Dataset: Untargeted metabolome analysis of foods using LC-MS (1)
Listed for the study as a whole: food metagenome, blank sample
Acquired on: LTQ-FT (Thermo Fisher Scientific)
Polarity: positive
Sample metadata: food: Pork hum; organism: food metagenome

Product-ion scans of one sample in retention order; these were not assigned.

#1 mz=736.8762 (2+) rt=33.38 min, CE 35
Ion m/z|intensity
1001.612|1000
1002.597|499
728.147|479
677.593|251
472.190|179
1216.546|160
373.114|143
501.451|131
337.123|122
656.075|112
983.748|111
984.536|106
718.962|105
719.671|97
1003.644|91
1100.703|84
355.106|83
1217.550|73

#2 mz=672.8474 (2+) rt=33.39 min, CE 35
Ion m/z|intensity
1001.580|1000
501.394|960
664.092|677
1002.570|532
502.021|458
492.466|254
613.256|128
655.493|121
654.875|116
1088.591|107
326.174|104
983.589|98
643.059|86
904.481|82
1089.599|72
404.433|71
614.156|64
1003.746|62

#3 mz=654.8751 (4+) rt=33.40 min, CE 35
Ion m/z|intensity
620.802|1000
583.060|825
550.052|263
647.216|231
758.503|180
701.707|172
815.077|159
873.773|134
777.416|122
871.552|117
759.629|102
1993.718|98
1973.659|98
815.831|83
506.751|80
824.062|76
507.425|72
824.830|71

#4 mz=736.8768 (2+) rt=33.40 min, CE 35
Ion m/z|intensity
1001.579|1000
728.109|438
1002.532|392
501.568|168
472.232|165
677.624|141
355.067|136
719.241|116
983.562|114
337.115|110
373.121|102
1003.485|87
1216.614|84
984.664|81
655.956|79
728.996|61
1217.693|60
665.837|44

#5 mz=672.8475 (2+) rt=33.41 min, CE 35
Ion m/z|intensity
501.574|1000
1001.602|842
664.224|538
1002.620|390
655.194|241
613.544|163
492.356|146
493.075|91
326.008|89
643.393|87
983.509|82
1088.649|68
826.706|64
344.079|61
663.563|57
1089.613|56
599.466|56
642.210|52

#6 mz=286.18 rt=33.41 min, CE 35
Ion m/z|intensity
154.906|1000
268.023|529
126.997|205
239.914|174
269.190|99
229.155|67
132.004|23

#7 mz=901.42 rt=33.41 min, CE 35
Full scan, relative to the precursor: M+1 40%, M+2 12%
Ion m/z|intensity
795.369|1000
812.358|514
794.524|470
713.356|282
695.340|231
883.407|206
696.362|145
385.228|124
777.399|85
678.362|60
517.181|56
784.293|53
868.875|50
872.454|46
865.145|43
884.551|37
866.589|36
873.900|35

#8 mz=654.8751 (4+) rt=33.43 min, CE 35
Ion m/z|intensity
620.771|1000
582.971|782
1975.686|399
701.913|238
758.456|218
646.967|202
583.758|166
549.899|165
873.797|164
815.057|160
777.390|153
871.559|146
874.661|138
1972.129|136
759.435|119
824.164|110
815.716|106
614.753|105

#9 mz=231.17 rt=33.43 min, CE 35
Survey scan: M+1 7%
Ion m/z|intensity
71.962|1000
185.020|762
213.026|693
131.999|645
86.055|24

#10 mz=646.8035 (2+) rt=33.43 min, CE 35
Ion m/z|intensity
784.413|1000
638.222|840
509.335|720
573.994|532
800.462|453
526.017|361
1009.493|344
785.397|297
620.422|284
493.317|274
469.448|232
619.527|229
937.482|206
510.345|162
559.966|149
1146.557|147
656.395|122
638.972|117

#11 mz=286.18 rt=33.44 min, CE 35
Ion m/z|intensity
154.988|1000
268.038|652
239.992|217
126.989|203
269.143|146
229.133|35

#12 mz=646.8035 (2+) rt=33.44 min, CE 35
Ion m/z|intensity
784.361|1000
638.237|732
509.271|663
800.532|374
1009.532|355
469.514|307
785.392|300
493.193|242
510.278|233
573.821|232
801.496|207
620.428|195
525.826|187
638.971|181
583.141|165
574.628|157
560.020|155
1010.488|152

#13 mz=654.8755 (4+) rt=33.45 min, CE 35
Ion m/z|intensity
620.745|1000
583.060|928
815.233|265
647.200|233
758.525|210
777.601|195
1971.509|185
550.073|176
871.548|166
701.511|148
759.719|124
873.507|121
824.297|121
874.318|113
644.384|110
1985.421|103
573.722|98
506.765|92

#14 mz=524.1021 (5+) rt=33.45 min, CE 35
Ion m/z|intensity
583.206|1000
549.962|601
437.275|293
620.782|278
465.692|241
758.606|166
1987.859|148
1978.245|136
412.728|101
550.698|92
576.885|89
1993.147|83
871.614|72
379.933|70
658.707|70
426.048|67
515.518|67
1985.127|66

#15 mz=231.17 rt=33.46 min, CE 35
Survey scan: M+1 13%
Ion m/z|intensity
71.925|1000
212.999|924
185.015|784
132.050|715

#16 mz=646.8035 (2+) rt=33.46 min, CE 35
Ion m/z|intensity
784.426|1000
509.435|795
800.423|653
638.264|472
493.409|427
574.039|397
1009.527|346
620.410|279
785.404|257
469.301|235
526.228|199
937.472|182
559.879|175
1146.553|167
633.472|156
284.124|115
656.387|107
726.972|99

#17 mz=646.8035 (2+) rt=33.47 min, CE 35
Ion m/z|intensity
784.320|1000
509.319|663
574.014|516
638.002|449
785.370|413
800.433|311
1009.439|224
469.384|218
638.787|214
493.340|178
583.089|164
526.107|162
284.168|144
1146.577|134
1010.464|133
938.549|133
620.369|115
937.512|114

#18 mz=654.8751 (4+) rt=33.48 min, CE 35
Ion m/z|intensity
583.010|1000
621.104|833
620.450|612
758.624|377
646.988|324
549.971|313
701.816|311
815.162|300
873.956|208
777.915|176
871.640|171
1995.646|163
1934.785|144
1985.093|141
759.604|137
777.252|127
1970.222|127
614.798|125

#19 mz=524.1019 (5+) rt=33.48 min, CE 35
Ion m/z|intensity
583.011|1000
1993.962|854
549.963|717
437.394|357
1954.679|350
465.694|228
620.688|223
426.002|171
758.508|137
433.025|125
1950.355|115
412.802|114
1992.375|104
854.528|91
576.845|87
494.290|85
436.416|71
739.598|69

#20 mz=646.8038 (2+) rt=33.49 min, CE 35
Ion m/z|intensity
784.409|1000
509.322|841
638.635|586
574.035|520
800.454|405
1009.520|386
785.401|372
620.425|334
493.231|259
637.902|217
937.484|215
525.822|215
1010.666|207
583.203|202
469.500|191
510.396|150
629.586|146
656.381|136

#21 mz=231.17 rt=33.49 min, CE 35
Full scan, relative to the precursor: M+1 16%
Ion m/z|intensity
71.954|1000
213.003|949
185.035|771
131.947|628
213.796|39

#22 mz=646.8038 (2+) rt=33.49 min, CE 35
Ion m/z|intensity
784.366|1000
638.254|704
509.317|629
574.093|477
785.472|371
800.453|368
526.013|338
469.570|284
1009.484|267
620.401|225
493.186|212
639.077|177
510.350|167
1010.488|166
559.824|141
619.211|135
937.496|111
656.213|106

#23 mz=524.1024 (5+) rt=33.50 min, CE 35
Ion m/z|intensity
583.048|1000
550.094|549
1916.097|293
1988.673|209
465.793|189
620.665|182
758.511|152
412.732|150
437.371|134
1948.289|124
430.514|116
576.917|98
1926.507|94
494.344|87
1985.942|72
1957.169|65
461.102|64
426.083|62

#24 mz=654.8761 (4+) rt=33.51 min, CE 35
Ion m/z|intensity
620.761|1000
582.988|902
550.004|274
647.103|246
777.529|213
758.507|183
815.296|183
871.637|152
824.287|119
701.538|117
874.307|104
1971.745|102
739.904|90
573.695|83
759.587|78
702.232|74
828.177|72
614.415|71

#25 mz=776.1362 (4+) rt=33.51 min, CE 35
Ion m/z|intensity
962.326|1000
1966.860|654
963.183|621
750.280|596
743.394|537
745.596|526
844.202|462
999.823|341
1996.154|336
708.815|280
1982.857|249
746.251|207
957.288|204
1983.928|199
928.169|195
845.111|190
881.287|165
918.102|155

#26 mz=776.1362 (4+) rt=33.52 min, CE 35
Ion m/z|intensity
962.243|1000
1992.811|647
743.283|622
750.324|449
745.829|448
844.196|386
924.270|316
963.241|256
999.860|229
956.566|205
708.415|203
722.095|193
709.164|190
1889.177|176
738.703|162
1997.373|152
1955.643|152
741.212|136

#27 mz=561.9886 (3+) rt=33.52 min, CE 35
Ion m/z|intensity
776.490|1000
777.094|971
692.739|665
524.474|392
512.091|366
550.706|327
518.207|315
737.533|299
768.030|201
728.794|179
301.153|149
683.699|148
552.639|147
518.898|139
631.199|108
768.718|106
488.737|102
767.390|91

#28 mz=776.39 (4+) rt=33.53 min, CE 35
Ion m/z|intensity
962.355|1000
745.807|561
743.274|542
750.202|405
1000.076|281
844.099|281
708.344|221
739.141|194
924.442|179
963.254|165
957.236|163
918.039|161
956.263|157
709.237|151
845.004|135
1927.293|130
1933.349|123
763.090|114

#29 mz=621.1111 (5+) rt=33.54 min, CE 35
Ion m/z|intensity
750.218|1000
721.971|872
745.822|585
1997.500|329
717.500|300
1912.792|205
722.916|196
610.906|163
743.249|162
1961.046|157
596.867|156
1960.071|119
1917.220|108
1990.002|102
1896.878|97
844.180|90
1950.624|88
1971.309|88

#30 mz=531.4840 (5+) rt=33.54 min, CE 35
Ion m/z|intensity
521.114|1000
1969.308|896
1955.745|527
1989.078|306
495.773|284
598.912|231
494.938|175
517.494|133
660.734|120
714.769|108
524.487|107
723.706|98
1979.985|97
548.488|97
1984.112|86
658.441|86
593.523|85
549.391|80

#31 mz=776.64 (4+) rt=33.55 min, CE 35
Ion m/z|intensity
962.481|1000
743.359|821
745.782|798
844.121|674
750.181|607
963.141|539
1990.593|487
1000.283|486
961.852|461
924.249|410
709.184|323
708.497|313
738.762|281
881.097|265
845.042|204
1933.559|198
956.905|197
722.421|195

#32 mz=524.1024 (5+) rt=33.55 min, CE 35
Ion m/z|intensity
582.981|1000
549.876|699
1971.135|324
620.577|292
1979.866|250
437.493|248
465.694|162
1995.973|151
425.941|140
506.822|122
758.462|121
1981.995|115
576.859|109
1887.849|108
412.647|106
1967.031|106
494.248|96
611.586|84

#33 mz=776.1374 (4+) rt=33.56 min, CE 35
Ion m/z|intensity
962.467|1000
1978.439|902
750.164|497
1980.253|431
1897.104|420
745.734|391
743.184|322
843.930|318
1934.979|272
1991.677|231
923.929|215
924.604|212
844.657|200
1956.289|196
1997.997|187
708.454|186
999.775|180
1989.296|172

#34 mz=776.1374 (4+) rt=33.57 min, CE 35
Ion m/z|intensity
962.237|1000
750.303|637
1937.803|404
1939.791|384
844.092|368
743.133|356
962.967|331
745.696|319
924.260|287
963.635|270
1000.014|257
1895.880|219
844.961|200
1983.593|195
1955.237|174
763.098|173
743.897|161
717.820|159

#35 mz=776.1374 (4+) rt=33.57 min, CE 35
Ion m/z|intensity
962.208|1000
750.302|431
745.722|365
743.226|338
1983.853|332
844.670|272
708.565|269
1988.665|248
963.321|234
843.939|224
924.467|217
956.191|206
1939.988|206
1953.476|204
721.000|150
957.257|147
738.992|136
1959.180|134

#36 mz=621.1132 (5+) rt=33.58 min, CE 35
Ion m/z|intensity
750.253|1000
722.006|737
745.931|344
717.489|262
1879.072|191
1943.651|147
1911.433|132
600.329|130
1907.000|127
596.679|125
743.299|122
610.768|108
594.797|102
962.232|101
1973.670|85
608.518|83
466.726|81
712.949|78

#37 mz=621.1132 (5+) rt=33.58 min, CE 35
Ion m/z|intensity
750.305|1000
722.142|494
745.900|402
717.843|341
610.672|180
600.449|113
743.510|104
1952.954|81
1938.146|77
717.141|70
466.909|66
1939.557|62
591.286|57
595.373|48
1980.936|48
596.754|47
1991.003|47
723.272|46

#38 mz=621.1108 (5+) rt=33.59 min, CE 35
Ion m/z|intensity
750.142|1000
722.058|477
746.117|371
1979.421|341
717.471|248
1825.822|245
596.866|168
600.250|148
1988.595|143
743.211|137
745.483|131
610.734|110
1991.391|89
751.450|85
713.148|69
602.267|67
723.207|65
611.768|64

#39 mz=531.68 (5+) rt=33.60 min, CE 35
Ion m/z|intensity
521.066|1000
495.670|299
1978.928|227
598.983|218
1967.007|182
1948.376|148
548.387|141
658.383|129
660.519|117
659.507|114
714.706|114
1942.965|113
599.682|112
1985.016|96
1996.488|83
494.917|79
1853.317|78
522.092|74

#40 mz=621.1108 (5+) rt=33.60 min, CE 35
Ion m/z|intensity
750.324|1000
745.874|629
722.098|579
1985.793|415
1963.645|288
1965.145|256
717.432|244
743.372|188
718.351|162
596.804|161
1966.419|139
1884.535|116
600.368|115
1943.935|115
741.290|113
1933.954|81
606.969|75
962.183|64

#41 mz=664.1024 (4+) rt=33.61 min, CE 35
Ion m/z|intensity
784.857|1000
814.366|622
645.720|558
1870.348|471
632.414|444
817.731|434
1954.877|370
741.658|316
1901.258|287
1952.462|272
778.637|225
655.189|198
818.341|192
1973.884|191
1999.250|187
1918.879|181
1982.693|149
1937.671|144

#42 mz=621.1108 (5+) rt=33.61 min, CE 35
Ion m/z|intensity
750.129|1000
721.812|462
745.820|459
717.459|224
718.187|155
596.753|137
743.067|129
1985.954|129
600.307|127
1988.600|121
601.947|115
716.805|106
1886.563|105
571.924|93
1989.586|86
603.238|81
607.121|78
689.158|73

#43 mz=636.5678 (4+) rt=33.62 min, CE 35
Ion m/z|intensity
777.183|1000
621.245|261
437.400|236
1994.910|230
657.757|227
620.012|222
1996.764|197
1983.335|194
814.063|185
738.944|183
695.971|156
602.628|146
1989.937|127
623.973|102
613.119|98
628.241|91
810.772|90
1970.870|88

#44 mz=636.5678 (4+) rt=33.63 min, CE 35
Ion m/z|intensity
777.051|1000
621.165|435
814.151|348
437.367|326
619.970|305
1970.002|281
738.938|279
695.919|263
657.588|260
602.480|214
628.208|201
1971.168|196
623.767|180
1998.669|174
1995.356|161
765.155|146
827.399|142
708.655|141

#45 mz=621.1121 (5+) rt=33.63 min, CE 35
Ion m/z|intensity
750.160|1000
721.911|745
1941.429|467
1932.320|459
746.179|370
1894.032|338
1961.020|318
717.288|314
1960.336|223
750.809|222
745.503|222
1997.008|175
742.923|174
722.665|172
1989.400|163
1993.978|151
743.548|145
1973.672|133

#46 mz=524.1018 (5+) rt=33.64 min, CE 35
Ion m/z|intensity
582.963|1000
549.819|735
412.639|347
620.571|324
1972.214|289
465.741|286
1924.114|276
1965.393|275
437.364|235
758.468|217
1889.835|201
1993.484|199
655.513|195
1847.861|182
1977.169|178
1987.121|173
1962.319|149
647.210|145

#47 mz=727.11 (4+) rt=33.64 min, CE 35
Ion m/z|intensity
1016.749|1000
437.522|642
1998.109|570
1986.257|552
1885.866|526
693.164|518
1017.806|393
782.537|390
1947.154|367
816.085|351
1967.460|318
1974.510|244
1008.298|224
929.377|203
810.203|195
690.625|160
854.101|142
896.723|140

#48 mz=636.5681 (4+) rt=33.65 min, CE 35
Ion m/z|intensity
777.154|1000
1986.056|537
619.789|375
437.507|361
602.680|326
657.707|322
628.103|283
696.097|281
620.891|237
738.897|222
814.240|214
623.817|180
827.185|170
608.261|144
1957.249|138
621.601|134
617.435|124
644.774|121

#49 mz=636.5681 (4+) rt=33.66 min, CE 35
Ion m/z|intensity
777.049|1000
621.104|287
657.676|264
739.092|241
619.838|227
814.057|214
437.389|202
627.915|194
602.558|188
696.034|178
623.628|139
1999.658|137
765.012|105
608.327|98
708.555|94
1978.591|89
603.806|88
598.070|86

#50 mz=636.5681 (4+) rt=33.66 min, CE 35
Ion m/z|intensity
777.151|1000
1971.457|605
1986.349|465
657.717|219
628.111|210
437.292|206
623.997|197
738.883|179
1987.320|174
1966.042|170
1989.028|159
813.850|155
602.647|154
1984.680|130
827.082|129
596.206|125
1948.299|123
621.030|121

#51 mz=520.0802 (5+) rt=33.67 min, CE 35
Ion m/z|intensity
509.625|1000
579.837|540
481.312|385
641.416|343
581.615|229
1984.048|218
1974.455|194
658.389|179
580.515|174
513.174|168
576.632|167
612.730|160
1907.323|148
1979.552|147
495.168|142
511.386|125
503.889|113
505.888|108

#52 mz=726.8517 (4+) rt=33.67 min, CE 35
Ion m/z|intensity
1017.222|1000
437.457|934
1981.234|920
1016.488|696
693.032|682
1992.350|670
1929.039|639
782.441|453
1973.196|420
636.520|351
1007.820|336
816.325|331
1828.630|319
662.977|312
670.111|308
1951.690|303
1892.722|242
776.764|229

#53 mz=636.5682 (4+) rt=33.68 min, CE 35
Ion m/z|intensity
777.275|1000
437.378|286
738.998|280
619.971|260
627.964|244
657.804|228
1957.092|214
696.177|182
623.834|164
620.793|146
621.486|145
814.073|133
765.203|133
602.501|132
1951.526|121
699.670|120
771.015|115
1982.908|112

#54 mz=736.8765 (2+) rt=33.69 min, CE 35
Ion m/z|intensity
1001.559|1000
1002.620|301
728.110|257
719.158|231
472.157|162
501.370|117
373.063|110
337.112|109
983.557|102
984.559|94
677.362|93
1216.814|87
492.397|78
699.201|68
355.104|68
787.095|59
663.221|51
665.453|49

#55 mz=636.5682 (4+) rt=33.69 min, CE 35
Ion m/z|intensity
777.040|1000
1976.500|304
437.343|298
739.124|278
621.037|277
1994.164|251
627.987|239
814.011|236
1987.742|227
1963.467|205
619.860|195
696.003|192
1989.328|185
623.789|146
616.843|137
602.476|129
617.591|127
657.432|124

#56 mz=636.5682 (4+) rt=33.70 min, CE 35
Ion m/z|intensity
777.240|1000
657.776|286
628.066|275
437.518|234
621.338|226
619.949|209
814.397|190
739.051|133
602.770|129
1955.542|120
696.109|120
827.298|117
1908.174|109
810.921|107
624.086|96
771.232|90
608.389|88
495.003|81

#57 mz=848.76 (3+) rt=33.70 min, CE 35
Ion m/z|intensity
1997.540|1000
1996.274|307
1946.686|236
1972.612|188
929.258|148
1848.529|146
1164.960|144
836.925|143
1043.306|114
776.057|77
803.187|74
1982.575|64
1895.191|63
1949.980|58
809.259|56
810.354|55
644.564|53
829.172|50

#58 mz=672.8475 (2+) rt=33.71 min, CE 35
Ion m/z|intensity
501.476|1000
1001.559|902
1002.655|364
664.072|355
492.519|290
655.139|273
613.552|148
1088.626|127
326.106|115
983.625|114
663.226|87
404.286|68
762.268|66
550.804|59
1089.637|59
784.745|59
660.723|56
622.521|56

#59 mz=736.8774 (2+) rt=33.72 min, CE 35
Ion m/z|intensity
1001.617|1000
727.922|443
1002.659|426
472.276|248
719.180|223
501.389|193
983.646|190
1216.626|168
337.095|161
677.375|147
355.098|114
373.220|110
706.156|82
665.650|74
678.401|66
1100.622|63
823.363|63
825.153|57

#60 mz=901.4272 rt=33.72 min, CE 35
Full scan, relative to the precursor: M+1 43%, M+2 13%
Ion m/z|intensity
795.430|1000
812.525|560
794.388|361
883.509|279
713.363|198
777.484|162
695.523|139
385.374|137
517.280|134
696.453|130
824.811|122
869.287|102
787.651|91
797.598|82
678.470|79
865.968|69
862.948|68
849.387|64

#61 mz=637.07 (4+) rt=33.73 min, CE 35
Ion m/z|intensity
776.999|1000
628.098|488
657.744|427
1970.583|413
777.636|390
437.400|346
621.127|315
814.316|277
739.237|226
1983.764|192
1973.171|186
624.344|178
619.788|169
827.104|156
1969.202|144
695.922|138
1916.471|125
617.046|121

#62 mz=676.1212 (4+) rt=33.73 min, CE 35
Ion m/z|intensity
725.008|1000
902.815|506
662.785|376
849.545|330
837.603|312
1946.844|278
725.696|272
786.603|258
602.261|234
824.886|233
843.566|226
761.765|217
719.528|200
718.853|191
531.579|157
781.077|157
1859.143|148
614.204|140

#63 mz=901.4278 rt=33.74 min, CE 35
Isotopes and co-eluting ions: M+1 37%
Ion m/z|intensity
795.380|1000
812.426|529
794.476|527
883.465|264
713.447|200
889.226|180
695.334|152
696.365|135
385.244|129
777.498|90
849.246|73
796.976|61
866.602|59
678.469|59
787.541|57
884.383|54
865.195|47
597.340|45

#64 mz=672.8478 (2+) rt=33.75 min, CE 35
Ion m/z|intensity
501.440|1000
1001.522|930
663.877|336
1002.501|309
655.027|305
492.444|215
664.540|193
613.353|132
983.636|131
645.389|112
344.085|93
601.402|92
656.564|89
326.065|86
1088.723|86
602.543|84
637.596|82
655.734|71

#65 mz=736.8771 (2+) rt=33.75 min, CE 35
Ion m/z|intensity
1001.570|1000
728.079|291
1002.668|277
472.273|176
501.517|169
337.258|143
677.499|138
983.556|112
719.572|108
373.123|101
718.894|92
1216.652|84
857.760|78
722.687|74
355.055|73
807.534|65
1217.756|62
984.575|61

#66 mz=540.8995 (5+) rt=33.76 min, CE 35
Ion m/z|intensity
602.380|1000
672.444|985
585.966|534
504.554|438
452.057|262
1896.754|163
530.403|136
1974.250|132
344.215|116
511.232|100
449.192|85
1993.142|77
531.682|77
1973.033|68
1871.324|66
1986.927|62
590.590|60
667.074|59

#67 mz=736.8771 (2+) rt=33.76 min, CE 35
Ion m/z|intensity
1001.558|1000
728.286|586
1002.559|481
472.205|269
501.459|213
337.190|211
719.563|179
373.145|165
718.925|143
983.485|137
677.592|135
354.995|135
1216.561|98
1217.611|88
984.662|82
724.999|76
870.273|72
663.516|69

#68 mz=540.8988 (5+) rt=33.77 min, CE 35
Ion m/z|intensity
602.294|1000
672.273|817
585.796|566
504.558|393
451.998|170
1955.685|168
1979.276|163
531.607|130
1930.789|108
511.161|88
1960.654|86
530.295|86
1947.393|86
1989.809|81
491.440|79
344.053|78
687.423|72
1999.774|66

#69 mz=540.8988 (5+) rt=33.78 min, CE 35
Ion m/z|intensity
602.349|1000
672.384|707
585.895|626
504.580|321
451.982|245
1960.572|160
530.489|101
1990.772|95
344.172|91
1958.940|82
667.487|77
531.507|75
1985.174|73
491.535|70
511.244|69
1933.939|67
1935.239|63
614.291|61

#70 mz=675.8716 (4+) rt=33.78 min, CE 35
Ion m/z|intensity
725.045|1000
719.110|351
602.370|284
902.824|281
786.739|267
662.814|207
849.546|160
1976.590|147
618.766|140
837.531|133
903.543|129
666.867|110
1997.766|102
614.279|99
843.357|98
531.582|91
1925.509|90
1927.877|89

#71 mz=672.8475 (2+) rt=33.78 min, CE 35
Ion m/z|intensity
501.496|1000
1001.555|813
664.184|324
1002.670|321
655.136|242
492.343|199
983.736|122
1088.688|117
904.163|106
642.297|93
663.229|90
613.454|88
803.420|85
326.052|80
1089.499|78
441.805|65
607.326|59
602.357|57

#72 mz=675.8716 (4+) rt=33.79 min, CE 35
Ion m/z|intensity
725.399|1000
903.005|807
724.781|729
719.254|656
1985.553|509
662.888|399
602.276|296
787.238|289
780.798|281
1977.621|266
1995.308|237
1935.987|234
531.524|232
849.344|227
837.579|198
762.233|193
786.537|193
1007.907|192

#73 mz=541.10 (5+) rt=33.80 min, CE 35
Ion m/z|intensity
602.365|1000
672.412|870
585.940|518
1937.967|469
504.613|335
1952.510|233
1943.972|136
452.104|131
1989.034|102
530.243|84
511.224|76
531.413|72
614.345|64
581.746|62
590.453|54
1977.977|53
571.637|49
449.332|48

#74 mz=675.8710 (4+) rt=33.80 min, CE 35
Ion m/z|intensity
725.058|1000
1976.448|449
786.869|382
719.222|370
662.712|304
602.248|263
903.426|261
902.624|259
837.442|203
1007.815|148
531.522|132
705.937|132
1954.934|126
666.903|121
849.856|121
780.846|120
586.075|111
824.544|100
